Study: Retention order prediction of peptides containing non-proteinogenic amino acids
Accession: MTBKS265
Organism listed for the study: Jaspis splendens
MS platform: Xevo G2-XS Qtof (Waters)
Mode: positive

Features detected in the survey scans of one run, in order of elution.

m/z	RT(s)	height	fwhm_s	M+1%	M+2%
128.955	246	2.7e2	1	-	-
141.952	246	2.7e2	1	-	-
116.106	246	3.3e2	1	-	-
158.003	247	3.2e2	1	-	-
128.951	247	2.7e2	1	-	-
182.189	247	3.5e2	2	-	-
221.090	247	4.8e2	1	-	-
99.519	248	2.9e2	1	-	-
158.001	248	2.3e2	1	-	-
130.969	248	2.6e2	1	-	-
97.970	248	2.4e2	0	-	-
128.949	249	2.7e2	2	-	-
145.927	249	2.4e2	1	-	-
113.964	249	2.3e2	3	-	-
114.073	249	2.5e2	1	-	-
130.961	249	3.1e2	1	-	-
96.965	249	3.6e2	2	-	-
102.091	250	2.6e2	4	-	-
116.107	250	2.7e2	3	-	-
158.005	252	2.8e2	2	-	-
221.082	253	2.7e2	3	-	-
273.165	253	2.3e2	1	-	-
89.509	253	2.6e2	1	-	-
113.962	253	3.5e2	1	-	-
130.970	253	2.9e2	2	-	-
96.960	253	5.2e2	2	-	-
96.966	253	3.5e2	1	-	-
186.955	254	4.4e2	7	-	-
145.929	254	2.3e2	1	-	-
102.090	255	2.5e2	1	-	-
251.186	255	2.3e2	1	-	-
102.092	255	4.5e2	1	-	-
130.965	256	2.4e2	1	-	-
145.931	256	2.8e2	2	-	-
128.950	256	3.1e2	1	-	-
98.513	256	3.0e2	1	-	-
89.506	256	2.5e2	1	-	-
99.514	256	2.5e2	1	-	-
273.165	256	4.1e2	2	-	-
186.957	256	3.7e2	1	-	-
145.926	256	3.1e2	1	-	-
89.508	257	2.4e2	0	-	-
141.957	257	3.6e2	3	-	-
96.961	257	5.2e2	3	-	-
130.966	257	3.3e2	4	-	-
96.963	258	3.2e2	1	-	-
186.958	258	5.5e2	1	-	-
113.965	258	3.5e2	1	-	-
141.957	259	5.1e2	1	-	-
102.089	260	4.3e2	1	-	-
128.956	260	3.9e2	1	-	-
186.964	260	2.5e2	1	-	-
158.001	260	2.3e2	1	-	-
96.962	260	3.3e2	1	-	-
110.023	260	3.2e2	1	-	-
102.093	260	3.2e2	1	-	-
141.956	261	4.3e2	4	-	-
98.516	261	2.4e2	1	-	-
186.955	261	4.7e2	1	-	-
141.961	262	3.9e2	1	-	-
186.958	262	4.1e2	1	-	-
113.963	262	3.6e2	1	-	-
116.105	262	2.8e2	2	-	-
96.967	263	2.5e2	1	-	-
141.957	264	3.7e2	1	-	-
96.960	264	4.2e2	6	-	-
113.971	264	2.3e2	1	-	-
186.952	264	4.1e2	1	-	-
89.511	264	2.5e2	1	-	-
130.968	266	2.8e2	2	-	-
96.958	266	2.6e2	1	-	-
96.965	267	2.3e2	1	-	-
89.510	267	2.8e2	1	-	-
102.096	268	3.6e2	0	-	-
130.973	268	2.9e2	1	-	-
130.965	269	2.4e2	2	-	-
141.959	269	3.1e2	3	-	-
221.087	269	2.8e2	1	-	-
96.959	269	3.2e2	2	-	-
98.512	269	2.6e2	2	-	-
128.950	269	2.4e2	1	-	-
113.966	269	3.4e2	1	-	-
130.968	270	3.7e2	1	-	-
102.091	270	3.5e2	1	-	-
130.966	271	4.5e2	1	-	-
116.109	271	2.3e2	1	-	-
113.964	271	2.4e2	2	-	-
89.508	271	2.6e2	1	-	-
96.960	272	3.7e2	3	-	-
116.105	272	3.4e2	3	-	-
102.091	272	2.5e2	1	-	-
113.962	272	2.3e2	2	-	-
141.958	273	4.2e2	2	-	-
221.082	273	2.9e2	1	-	-
113.965	273	3.1e2	1	-	-
221.089	273	2.4e2	1	-	-
89.506	273	5.0e2	1	-	-
139.113	273	2.6e2	1	-	-
128.949	274	3.4e2	1	-	-
99.513	274	2.9e2	1	-	-
141.957	274	2.9e2	1	-	-
102.095	275	3.0e2	1	-	-
89.508	275	3.2e2	1	-	-
89.504	275	2.4e2	1	-	-
96.962	275	3.7e2	2	-	-
116.111	276	2.6e2	1	-	-
221.084	276	3.0e2	2	-	-
130.963	276	2.3e2	3	-	-
89.508	277	2.9e2	1	-	-
141.960	277	3.5e2	1	-	-
99.513	277	2.3e2	1	-	-
102.093	278	2.6e2	1	-	-
116.105	278	2.8e2	2	-	-
185.113	279	3.2e2	1	-	-
141.958	279	3.9e2	2	-	-
186.959	279	2.9e2	1	-	-
128.948	280	3.0e2	2	-	-
186.953	280	4.6e2	1	-	-
221.081	280	2.8e2	3	-	-
96.965	280	3.4e2	1	-	-
116.112	281	2.5e2	2	-	-
128.949	281	2.3e2	3	-	-
186.957	283	3.6e2	3	-	-
141.956	283	3.2e2	3	-	-
130.965	283	2.8e2	2	-	-
141.960	284	3.3e2	1	-	-
98.514	284	2.5e2	1	-	-
221.085	284	3.4e2	1	-	-
89.503	284	2.3e2	1	-	-
186.953	285	2.9e2	1	-	-
102.091	285	3.8e2	2	-	-
113.963	285	2.8e2	3	12	-
128.951	286	2.8e2	3	-	-
186.956	286	4.1e2	1	-	-
96.964	286	3.7e2	1	-	-
139.112	286	3.3e2	0	-	-
141.958	287	2.9e2	3	-	-
96.959	287	4.5e2	2	-	-
130.964	287	3.6e2	0	-	-
116.108	287	2.4e2	1	-	-
145.925	288	2.4e2	1	-	-
89.507	288	3.3e2	1	-	-
221.087	288	2.4e2	1	-	-
221.083	288	3.0e2	1	-	-
102.091	288	2.7e2	1	-	-
113.965	288	3.0e2	1	-	-
141.956	288	2.6e2	1	-	-
99.514	289	2.6e2	1	-	-
128.955	289	2.5e2	1	-	-
145.928	289	2.4e2	1	-	-
186.958	289	4.9e2	1	-	-
130.966	289	2.6e2	1	-	-
116.106	290	2.5e2	2	-	-
117.935	290	2.4e2	0	-	-
96.961	290	5.1e2	1	-	-
128.948	290	2.9e2	2	-	-
102.090	290	2.6e2	2	-	-
221.079	291	2.4e2	1	-	-
130.966	291	2.8e2	2	-	-
186.951	291	2.9e2	1	-	-
145.930	291	2.4e2	1	-	-
113.964	291	3.4e2	2	-	-
141.958	291	3.9e2	1	-	-
141.963	292	2.4e2	1	-	-
128.952	292	3.0e2	1	-	-
186.954	293	3.7e2	3	-	-
111.018	293	2.6e2	1	-	-
221.084	293	2.7e2	1	-	-
90.505	294	2.4e2	1	-	-
128.950	294	2.3e2	1	-	-
158.006	294	3.0e2	1	-	-
145.929	294	2.4e2	1	-	-
221.084	295	4.2e2	0	-	-
130.963	295	2.6e2	1	-	-
99.510	295	2.7e2	1	-	-
90.509	295	2.6e2	1	-	-
141.956	296	2.4e2	1	-	-
102.088	296	2.6e2	2	-	-
128.950	296	2.3e2	0	-	-
89.513	296	2.5e2	1	-	-
99.512	296	2.5e2	1	-	-
98.512	296	2.3e2	0	-	-
102.092	297	3.9e2	1	-	-
113.964	297	2.4e2	1	-	-
255.124	297	3.3e2	1	-	-
195.101	298	3.2e2	3	-	-
255.124	298	5.0e2	1	-	-
295.115	299	3.5e2	2	-	-
241.106	299	3.0e2	1	-	-
195.107	299	2.3e2	1	-	-
186.955	299	3.0e2	1	-	-
99.514	299	2.4e2	0	-	-
90.507	299	2.4e2	2	-	-
158.970	299	3.9e2	1	-	-
96.960	299	3.7e2	1	-	-
116.108	299	3.0e2	2	-	-
255.126	299	2.4e2	1	-	-
141.956	300	2.9e2	1	-	-
111.018	301	2.5e2	1	-	-
223.098	302	2.4e2	1	-	-
158.006	302	3.5e2	1	-	-
96.958	302	2.4e2	1	-	-
128.951	302	3.3e2	1	-	-
102.090	303	3.1e2	2	-	-
141.957	303	2.7e2	1	-	-
112.961	303	2.5e2	1	-	-
186.954	303	3.2e2	1	-	-
96.965	303	2.9e2	2	-	-
227.128	304	2.7e2	2	-	-
295.116	304	3.8e2	1	-	-
255.122	304	4.6e2	2	-	-
223.108	304	2.6e2	1	-	-
186.958	304	3.4e2	1	-	-
141.956	305	3.5e2	0	-	-
99.512	305	2.3e2	1	-	-
158.959	305	6.0e2	1	-	-
186.959	306	2.5e2	1	-	-
130.970	306	2.4e2	1	-	-
130.966	306	2.4e2	1	-	-
186.955	306	5.0e2	3	-	-
158.956	306	3.7e2	1	-	-
141.958	307	3.0e2	2	-	-
102.090	307	2.9e2	1	-	-
221.079	308	2.6e2	1	-	-
130.963	308	2.5e2	1	-	-
99.514	308	2.5e2	1	-	-
113.963	309	3.1e2	1	-	-
113.967	309	3.4e2	1	-	-
102.090	310	3.3e2	1	-	-
96.966	311	2.5e2	1	-	-
116.106	311	2.5e2	3	-	-
130.966	311	2.3e2	1	-	-
221.084	311	2.8e2	1	-	-
96.960	311	3.3e2	1	-	-
158.006	312	2.8e2	1	-	-
186.958	312	3.0e2	3	-	-
139.113	312	2.3e2	2	-	-
89.507	313	4.6e2	2	-	-
99.510	313	2.4e2	3	-	-
102.090	314	3.2e2	2	-	-
141.958	314	2.9e2	3	-	-
89.509	314	3.7e2	0	-	-
141.965	314	2.7e2	1	-	-
186.955	316	3.1e2	3	-	-
99.519	316	3.8e2	1	-	-
96.958	316	2.5e2	1	-	-
141.960	316	2.7e2	1	-	-
102.088	317	3.3e2	1	-	-
102.093	317	3.4e2	0	-	-
89.506	317	2.7e2	1	-	-
99.512	317	2.3e2	2	-	-
89.508	318	3.0e2	1	-	-
99.517	319	2.9e2	0	-	-
96.964	319	2.5e2	1	-	-
141.959	319	3.0e2	2	-	-
113.961	319	2.8e2	1	-	-
96.960	319	3.2e2	1	-	-
90.506	319	2.8e2	1	-	-
98.512	320	2.8e2	1	-	-
116.106	320	2.6e2	1	-	-
113.965	320	2.4e2	1	-	-
158.004	320	2.4e2	1	-	-
85.082	320	2.6e2	1	-	-
186.958	320	2.6e2	1	-	-
89.506	320	2.5e2	1	-	-
158.965	322	5.6e2	1	-	-
186.955	322	3.6e2	1	-	-
89.505	322	2.5e2	0	-	-
102.092	323	2.4e2	1	-	-
102.089	323	2.3e2	1	-	-
102.094	324	2.6e2	1	-	-
141.958	324	3.5e2	1	-	-
96.966	324	3.3e2	1	-	-
128.951	324	2.6e2	1	-	-
116.104	324	2.3e2	1	-	-
116.107	325	3.1e2	1	-	-
167.032	325	4.3e2	2	-	-
221.085	325	2.5e2	1	-	-
141.964	325	3.1e2	1	-	-
186.958	326	2.5e2	1	-	-
102.090	326	2.4e2	1	-	-
89.508	326	2.7e2	2	-	-
167.034	327	5.3e2	2	-	-
116.110	327	2.8e2	1	-	-
102.090	327	2.5e2	1	-	-
186.954	327	3.7e2	1	-	-
96.961	327	3.4e2	3	-	-
116.109	328	2.3e2	1	-	-
96.964	329	2.7e2	1	-	-
111.021	329	3.0e2	1	-	-
141.958	329	2.8e2	3	-	-
186.959	329	2.4e2	1	-	-
116.105	330	3.5e2	1	-	-
111.024	330	3.7e2	1	-	-
89.505	330	2.8e2	1	-	-
90.507	330	2.3e2	1	-	-
96.960	331	2.5e2	2	-	-
111.020	331	2.4e2	1	-	-
98.511	333	2.4e2	1	-	-
186.956	333	3.0e2	1	-	-
141.956	333	2.7e2	2	-	-
158.968	333	3.5e2	1	-	-
158.001	333	2.5e2	1	-	-
89.504	333	3.5e2	0	-	-
96.957	333	2.4e2	1	-	-
113.967	333	2.8e2	1	-	-
221.089	334	2.5e2	1	-	-
113.962	335	3.7e2	1	-	-
141.959	335	2.9e2	1	-	-
141.954	336	2.6e2	1	-	-
169.122	336	2.5e2	1	-	-
96.963	337	2.5e2	2	-	-
116.107	337	2.4e2	1	-	-
99.513	337	3.2e2	1	-	-
221.082	339	2.3e2	2	-	-
111.019	339	2.6e2	1	-	-
116.105	340	2.3e2	3	-	-
128.948	340	2.3e2	1	-	-
111.023	340	2.3e2	1	-	-
141.959	340	3.2e2	1	-	-
96.961	340	3.0e2	1	-	-
102.093	341	3.1e2	1	-	-
102.090	342	2.5e2	2	-	-
96.962	342	3.0e2	2	-	-
141.957	342	3.0e2	1	-	-
102.093	342	2.4e2	2	-	-
186.952	343	2.5e2	2	-	-
153.127	343	2.4e2	0	-	-
157.999	343	2.3e2	1	-	-
111.021	345	2.8e2	2	-	-
116.108	345	2.9e2	3	-	-
102.091	345	4.0e2	1	-	-
158.966	345	6.1e2	1	-	-
90.504	345	2.7e2	1	-	-
99.512	346	2.7e2	2	-	-
139.112	346	2.5e2	2	-	-
89.506	346	2.4e2	1	-	-
777.371	347	5.6e2	1	-	-
113.961	347	2.3e2	1	-	-
195.102	347	4.7e2	1	-	-
116.104	347	3.6e2	1	-	-
89.507	347	2.3e2	1	-	-
158.003	348	2.8e2	2	-	-
102.094	348	2.8e2	2	-	-
111.022	348	2.6e2	1	-	-
139.112	349	2.5e2	0	-	-
777.362	349	2.4e2	1	-	-
195.100	349	3.1e2	2	-	-
221.084	349	3.3e2	0	-	-
186.957	349	2.8e2	1	-	-
96.960	349	2.9e2	3	-	-
195.098	350	3.1e2	1	-	-
223.095	350	4.2e2	3	-	-
111.020	350	2.8e2	1	-	-
119.084	351	2.4e2	1	-	-
116.106	351	2.4e2	2	-	-
141.958	351	3.5e2	2	-	-
96.963	351	2.5e2	1	-	-
99.512	352	3.7e2	1	-	-
182.961	352	2.8e2	1	-	-
761.362	352	4.0e2	3	-	-
171.138	352	2.4e2	0	-	-
762.378	353	2.6e2	1	-	-
186.957	353	2.6e2	2	-	-
102.091	353	2.8e2	1	-	-
99.513	354	3.4e2	1	-	-
158.960	354	5.4e2	7	-	-
186.955	354	2.8e2	1	-	-
96.959	354	2.5e2	3	-	-
85.072	355	2.3e2	1	-	-
102.090	355	2.7e2	1	-	-
141.953	355	3.4e2	1	-	-
102.092	356	2.8e2	2	-	-
99.514	358	3.0e2	1	-	-
96.962	358	3.6e2	1	-	-
89.502	358	2.3e2	0	-	-
182.962	359	4.0e2	1	-	-
89.508	359	2.6e2	1	-	-
102.091	359	3.9e2	2	-	-
90.506	359	2.6e2	1	-	-
221.086	360	3.3e2	1	-	-
116.109	360	2.8e2	2	-	-
221.084	361	2.4e2	1	-	-
186.956	362	2.3e2	1	-	-
102.091	362	2.7e2	2	-	-
130.967	363	2.5e2	1	-	-
221.080	364	2.6e2	2	-	-
96.961	364	2.4e2	2	-	-
111.026	364	2.9e2	1	-	-
186.957	364	2.6e2	2	-	-
139.111	365	2.6e2	1	-	-
112.957	365	3.4e2	1	-	-
90.513	365	2.6e2	1	-	-
102.094	366	2.8e2	1	-	-
221.083	367	3.0e2	0	-	-
128.951	367	2.6e2	1	-	-
111.024	368	2.3e2	1	-	-
114.976	368	2.4e2	1	-	-
85.074	369	2.4e2	1	-	-
90.507	369	2.3e2	1	-	-
